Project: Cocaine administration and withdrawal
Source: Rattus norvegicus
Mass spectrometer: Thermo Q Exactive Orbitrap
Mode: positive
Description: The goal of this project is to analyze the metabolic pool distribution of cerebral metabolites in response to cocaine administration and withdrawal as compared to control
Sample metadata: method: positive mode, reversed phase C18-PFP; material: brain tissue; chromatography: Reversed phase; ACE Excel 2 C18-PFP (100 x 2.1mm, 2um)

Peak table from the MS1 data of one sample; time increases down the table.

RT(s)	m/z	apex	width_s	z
286	661.2	3.9e4	2	-
286	564.2	9.2e4	3	1
286	664.6	7.9e4	2	-
286	573.0	7.0e4	3	-
286	395.3	6.6e4	2	-
286	379.2	6.1e4	2	1
286	675.4	5.5e4	2	-
286	561.6	5.4e4	3	-
286	547.2	5.1e4	5	-
286	568.8	4.5e4	3	-
286	548.2	4.4e4	3	-
286	272.1	4.1e4	2	-
286	659.7	3.8e4	2	-
286	330.4	3.8e4	2	-
286	571.6	1.2e5	2	-
286	691.0	4.5e4	2	-
286	562.5	4.4e4	2	-
286	401.4	4.0e4	3	-
286	576.0	3.4e4	2	-
287	579.0	8.8e4	2	1
287	587.3	5.0e4	2	-
287	700.7	3.8e4	2	-
287	583.4	3.4e4	4	-
287	586.3	7.5e4	2	-
287	426.0	5.3e4	3	1
287	593.5	4.9e4	2	-
287	590.9	3.8e4	3	1
287	601.8	3.2e4	4	-
288	228.2	1.4e5	3	1
288	204.9	1.2e5	25	-
288	594.3	6.2e4	3	-
288	337.7	5.9e4	3	-
288	282.3	5.5e4	3	-
288	608.5	3.7e4	2	-
288	511.6	3.6e4	3	-
288	338.1	4.6e4	3	-
288	358.3	3.7e4	4	-
289	244.2	1.1e5	2	-
290	187.0	1.0e5	69	-
290	86.6	4.2e4	6	-
